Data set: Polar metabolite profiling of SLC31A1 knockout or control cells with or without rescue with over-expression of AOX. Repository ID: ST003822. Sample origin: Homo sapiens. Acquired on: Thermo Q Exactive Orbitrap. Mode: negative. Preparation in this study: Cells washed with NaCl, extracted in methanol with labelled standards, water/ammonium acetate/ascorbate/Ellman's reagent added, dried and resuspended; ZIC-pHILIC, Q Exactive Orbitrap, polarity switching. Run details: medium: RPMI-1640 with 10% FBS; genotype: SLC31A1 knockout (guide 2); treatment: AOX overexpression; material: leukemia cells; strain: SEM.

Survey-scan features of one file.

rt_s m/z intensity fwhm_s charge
96 456.967 2.1e5 6 -
96 290.991 2.0e5 8 -
96 892.577 1.7e5 13 -
96 426.988 1.6e5 7 -
96 894.592 1.6e5 15 -
96 768.558 1.5e5 50 -
96 738.511 1.5e5 12 -
96 896.607 1.5e5 15 -
96 337.013 1.3e5 12 -
96 106.996 1.2e5 10 -
96 318.999 1.2e5 13 -
96 239.129 1.2e5 11 -
96 182.028 1.1e5 7 -
96 94.226 7.9e4 6 -
97 818.561 6.7e5 19 1
97 842.563 3.8e5 13 -
97 798.254 3.4e5 10 -
97 723.521 2.4e5 19 -
97 274.003 2.3e5 12 -
97 205.160 1.6e5 40 -
97 230.986 1.3e5 4 -
97 154.997 1.2e5 9 -
97 269.212 8.4e4 7 -
97 699.501 8.2e4 21 -
97 895.595 8.1e4 7 -
99 309.171 8.0e5 11 1
99 551.959 8.0e4 6 -
99 530.287 7.6e4 6 -
99 376.252 7.5e4 7 -
99 556.306 7.2e4 9 -
99 846.595 1.3e6 37 -
99 868.578 4.6e5 16 1
99 793.549 4.3e5 19 -
99 844.578 3.1e5 22 1
99 871.597 2.8e5 22 -
99 822.583 2.5e5 43 -
99 337.331 2.1e5 11 -
99 799.257 2.0e5 6 -
99 828.581 1.3e5 13 -
99 529.277 1.3e5 10 -
99 239.060 1.3e5 9 -
99 804.582 1.2e5 7 -
99 332.975 8.2e4 4 -
99 801.582 7.6e4 13 -
100 792.545 9.6e5 18 -
100 870.594 6.2e5 19 -
100 847.598 5.3e5 38 -
100 528.273 4.5e5 9 -
100 258.008 2.4e5 9 -
100 806.561 1.2e5 18 -
100 832.576 1.1e5 9 -
100 116.929 1.0e5 18 -
100 554.291 9.7e4 6 -
100 185.082 7.8e4 15 -
100 717.531 7.8e4 6 -
100 213.150 7.5e4 7 -
102 778.567 1.3e5 16 -
102 506.290 1.1e5 6 -
102 269.140 9.9e4 9 -
102 834.590 7.8e4 22 -
102 96.009 7.2e4 15 -
103 794.556 2.4e5 25 -
103 872.607 1.9e5 35 -
103 761.551 1.1e5 10 -
103 861.619 1.0e5 12 -
105 763.567 6.6e5 30 1
105 860.616 1.6e5 13 -
105 480.310 1.0e5 10 -
105 277.145 8.6e4 15 -
105 129.031 8.1e4 39 -
106 176.028 1.1e5 31 -
106 776.564 1.1e5 36 -
106 765.574 8.7e4 15 -
108 806.597 1.4e5 51 -
108 393.770 1.1e5 6 -
108 94.114 9.3e4 7 -
108 556.327 9.0e4 18 -
109 584.359 2.0e5 8 1
109 379.073 1.2e5 15 -
109 422.765 1.5e5 4 -
109 416.948 1.1e5 20 -
109 423.235 1.0e5 10 -
109 154.985 9.3e4 19 -
109 71.014 8.7e4 6 -
111 251.483 1.2e5 16 -
111 96.970 9.5e4 22 -
111 505.971 8.0e4 19 -
112 426.994 2.2e5 13 -
112 248.080 1.8e5 21 -
112 422.921 1.5e5 8 -
112 551.959 1.2e5 10 -
112 135.030 3.3e5 6 -
112 506.979 1.7e5 26 -
112 352.982 1.6e5 24 -
112 332.975 1.6e5 17 -
112 383.000 1.6e5 11 -
112 856.614 1.3e5 22 -
112 863.571 1.2e5 15 -
112 639.901 1.1e5 18 -
112 154.996 9.7e4 13 -
112 888.574 9.5e4 24 -
112 156.996 8.8e4 12 -
113 456.973 4.3e5 22 1
113 393.022 2.7e5 18 -
114 378.987 4.7e5 10 -
114 80.965 4.7e5 74 -
114 379.033 3.9e5 30 -
114 350.985 3.0e5 19 -
114 742.543 2.8e5 53 -
114 228.023 2.7e5 15 -
114 751.555 2.7e5 41 -
114 349.978 2.4e5 25 -
114 423.227 1.7e5 12 -
114 94.115 1.4e5 15 -
114 226.009 1.3e5 32 -
114 233.155 1.2e5 22 -
114 277.991 1.1e5 8 -
114 156.001 9.6e4 22 -
114 106.995 8.1e4 6 -
114 116.035 7.9e4 27 -
114 150.015 7.6e4 15 -
115 229.987 1.0e5 10 -
115 482.757 7.8e4 7 -
115 838.568 7.3e4 15 -
116 458.971 1.6e5 18 -
117 185.155 1.6e5 39 -
117 426.989 1.6e5 4 -
117 210.041 1.6e5 25 -
117 591.945 1.1e5 12 -
117 236.484 1.1e5 6 -
117 873.612 1.0e5 33 -
117 223.029 8.6e4 12 -
117 806.561 8.4e4 16 -
117 269.140 8.3e4 11 -
117 145.051 8.3e4 22 -
117 248.582 7.5e4 7 -
118 810.534 8.1e4 18 -
118 109.041 7.3e4 36 -
120 158.127 1.9e5 34 -
120 745.562 1.5e5 57 -
120 185.082 9.4e4 16 -
120 334.972 8.3e4 10 -
120 262.064 8.1e4 18 -
120 85.004 8.0e4 12 -
120 213.150 7.8e4 19 -
121 376.974 7.6e4 13 -
121 172.143 9.7e4 15 -
121 213.186 9.2e4 37 -
121 344.979 7.9e4 9 -
121 804.582 7.8e4 16 -
123 192.049 1.3e6 24 1
123 848.609 6.9e5 60 -
123 171.139 6.4e5 40 -
123 289.102 3.4e5 14 -
123 212.012 2.4e5 16 -
123 498.289 1.4e5 15 -
123 183.139 7.5e4 13 -
123 214.009 7.3e4 13 -
124 333.092 8.9e5 18 1
124 279.045 5.1e5 16 1
124 849.613 3.4e5 55 1
124 209.009 3.2e5 22 -
124 354.963 1.9e5 15 -
124 716.528 1.3e5 36 -
124 154.005 8.8e4 9 -
124 290.105 7.3e4 6 -
125 323.035 1.8e5 12 -
125 482.254 1.5e5 29 -
125 378.024 1.3e5 18 -
125 321.002 7.9e4 13 -
126 177.092 9.5e4 28 -
126 214.018 8.7e4 10 -
126 366.064 8.1e4 18 -
127 197.996 1.9e5 18 -
127 226.182 1.5e5 16 -
127 185.119 1.1e5 39 -
127 249.150 1.0e5 6 -
128 242.176 1.4e6 17 1
128 143.108 1.0e6 25 -
128 346.051 6.7e5 19 1
128 457.054 5.3e5 12 1
128 302.061 4.1e5 15 1
128 744.559 3.5e5 48 -
128 295.898 2.0e5 13 -
128 393.982 2.0e5 16 -
128 448.307 1.7e5 9 -
128 413.064 1.3e5 13 -
128 268.073 1.2e5 16 -
128 272.063 1.2e5 18 -
128 322.074 9.5e4 6 -
128 561.970 9.4e4 15 -
128 154.088 9.2e4 43 -
128 807.600 8.1e4 9 -
130 318.986 1.0e5 4 -
130 129.092 9.3e5 22 -
130 165.041 4.0e5 43 -
130 182.038 1.5e5 15 -
130 201.114 9.5e4 27 -
130 150.020 7.6e4 7 -
131 449.048 7.3e4 12 -
131 130.096 1.1e5 6 -
131 153.992 8.4e4 12 -
133 648.986 6.4e5 18 -
133 171.103 3.2e5 51 -
133 178.984 3.1e5 7 -
133 228.161 2.7e5 9 -
133 153.023 1.7e5 18 -
133 111.020 1.1e5 41 -
133 170.028 1.0e5 18 -
133 153.031 7.2e4 10 -
134 182.046 5.2e5 10 -
134 148.988 3.2e5 7 -
134 158.986 2.4e5 13 -
134 277.029 2.0e5 10 -
134 123.010 1.9e5 7 -
134 649.989 1.8e5 15 -
134 192.013 1.8e5 39 -
134 199.010 1.7e5 12 -
134 138.056 1.2e5 9 -
134 168.984 1.0e5 22 -
134 176.029 9.4e4 24 -
134 883.541 9.2e4 6 -
134 279.992 8.8e4 9 -
134 194.007 7.4e4 7 -
136 199.976 1.6e6 16 -
136 126.996 1.1e6 10 1
136 136.060 1.0e6 6 -
136 201.973 5.7e5 10 -
136 127.985 5.0e5 12 -
136 141.983 4.5e5 10 -
136 236.002 2.6e5 9 -
136 143.980 1.8e5 12 -
136 149.991 1.6e5 65 -
136 163.077 1.6e5 19 -
136 849.007 1.4e5 10 -
136 151.001 1.3e5 12 -
136 752.562 1.2e5 47 -
136 183.103 1.0e5 47 -
136 443.039 9.5e4 9 -
136 196.007 7.5e4 9 -
137 647.991 1.0e6 18 -
137 503.981 1.8e5 10 1
137 421.018 7.4e4 4 -
137 115.076 1.5e6 13 -
137 197.013 4.7e5 12 -
137 178.984 4.4e5 29 -
137 128.993 3.6e5 15 -
137 151.051 2.1e5 17 -
137 178.929 1.8e5 15 -
137 200.979 1.5e5 10 -
137 126.991 1.4e5 9 -
137 173.119 1.4e5 33 -
137 623.983 7.7e4 9 -
137 312.996 7.3e4 6 -
139 461.041 9.3e5 9 1
139 526.165 1.0e5 6 1
139 121.041 1.2e6 18 1
139 149.036 7.5e5 18 -
139 661.058 6.0e5 6 1
139 137.025 3.1e5 13 -
139 136.054 2.7e5 10 -
139 133.041 2.5e5 21 -
139 162.039 1.9e5 18 -
139 107.061 1.8e5 6 -
139 475.111 1.5e5 5 1
139 259.034 1.2e5 13 -
139 241.145 1.0e5 3 -
139 116.080 1.0e5 7 -
139 116.014 9.4e4 35 -
139 254.698 9.0e4 4 -
140 93.035 2.4e5 41 -
140 381.981 2.0e5 12 -
140 123.010 1.8e5 6 -
140 722.517 1.3e5 11 -
140 239.060 7.3e4 6 -
142 151.005 4.5e5 68 -
142 179.056 2.2e5 14 -
142 182.987 1.2e5 6 -
142 413.943 8.3e4 17 -
143 181.991 3.1e5 65 -
143 224.987 1.2e5 14 -
143 131.071 8.9e4 21 -
145 178.927 1.6e5 12 -
145 148.945 1.4e5 24 -
145 185.082 1.3e5 27 -
145 185.155 1.2e5 15 -
145 178.979 7.9e4 9 -
146 179.989 3.8e5 66 -
146 179.003 1.7e5 8 -
146 169.087 1.0e5 38 -
148 261.937 7.7e5 16 -
148 147.057 3.6e5 36 -
148 128.009 2.6e5 17 -
148 177.031 8.8e4 6 -
148 126.905 7.6e4 20 -
149 126.012 7.7e5 17 -
149 122.995 6.3e5 72 -
149 148.988 3.5e5 12 -
149 192.067 2.5e5 20 -
149 121.983 2.2e5 59 -
149 139.023 1.7e5 54 -
149 135.062 1.7e5 17 -
149 149.042 1.6e5 23 -
149 163.985 1.1e5 50 -
149 310.003 1.1e5 23 -
151 483.023 1.1e5 35 1
151 151.001 1.2e5 6 -
151 147.066 9.8e4 23 -
151 262.941 7.8e4 14 -
152 165.993 2.8e5 63 -
152 449.971 2.0e5 57 -
152 178.930 1.7e5 6 -
152 173.002 1.6e5 21 -
152 143.072 1.6e5 51 -
152 148.947 1.6e5 6 -
152 223.980 1.1e5 48 -
152 194.006 8.3e4 8 -
152 429.023 7.9e4 24 -
152 196.007 7.8e4 18 -
152 173.009 7.7e4 9 -
152 96.970 7.5e4 14 -
154 364.062 3.7e5 28 -
154 178.999 4.0e5 27 -
154 115.040 1.9e5 48 -
154 130.017 1.2e5 39 -
154 500.922 8.1e4 32 1
156 83.014 7.8e5 38 -
156 179.057 2.0e5 9 -
156 149.042 1.6e5 18 -
156 173.018 1.0e5 45 -
156 151.040 9.5e4 27 -
156 114.056 8.3e4 21 -
157 122.003 8.1e5 65 -
157 179.000 4.7e5 50 -
157 407.002 2.7e5 29 -
157 138.002 1.3e5 41 -
157 469.957 1.0e5 24 -
157 136.041 9.2e4 68 -
157 886.560 7.4e4 15 -
159 113.024 5.5e5 44 -
159 148.988 4.3e5 12 -
159 212.003 8.5e4 20 -
159 365.065 8.4e4 20 -
160 178.984 4.9e5 18 -
160 397.948 2.4e5 30 -
160 144.030 1.8e5 29 -
160 135.002 1.7e5 63 -
160 149.002 1.6e5 18 -
160 297.026 8.4e4 11 -
162 468.954 4.5e5 28 -
162 130.931 1.7e5 33 -
162 123.056 1.6e5 29 -
162 84.009 1.4e5 35 -
162 150.998 1.3e5 12 -
162 89.027 1.2e5 38 -
162 178.051 9.3e4 18 -
162 199.025 7.9e4 9 -
162 228.161 7.6e4 11 -
162 213.186 7.5e4 9 -
163 124.994 2.9e5 39 -
163 151.998 2.5e5 63 -
163 179.055 2.2e5 11 -
163 224.987 1.2e5 9 -
163 137.941 9.9e4 12 -
164 353.050 2.8e5 21 -
164 533.992 2.1e5 14 1
165 101.061 5.2e5 33 -
165 190.055 3.2e5 27 -
165 151.001 1.2e5 11 -
165 339.030 7.7e4 15 -
166 178.928 1.9e5 27 -
166 415.008 1.3e5 20 -
166 121.997 9.3e4 15 -
166 132.930 9.0e4 12 -
166 99.020 7.7e4 8 -
166 219.041 7.4e4 11 -
168 121.030 1.0e6 41 -
168 179.000 4.1e5 29 -
168 198.954 1.1e5 15 -
169 491.884 1.1e5 19 -
169 194.007 9.1e4 14 -
169 370.973 8.8e4 5 -
169 399.058 7.9e4 20 -
169 239.060 7.5e4 3 -
171 126.968 9.4e5 9 -
171 100.040 2.0e5 21 -
171 149.002 1.4e5 14 -
171 480.892 1.4e5 14 -
171 116.035 1.2e5 15 -
171 348.978 9.0e4 9 -
171 147.987 8.3e4 47 -
171 187.098 8.2e4 6 -
171 143.035 7.8e4 15 -
171 287.041 7.5e4 18 -
171 185.155 7.5e4 15 -
172 148.988 3.3e5 6 -
172 256.046 1.0e5 23 -
172 222.972 9.4e4 45 -
172 223.025 8.7e4 10 -
172 125.025 8.1e4 12 -
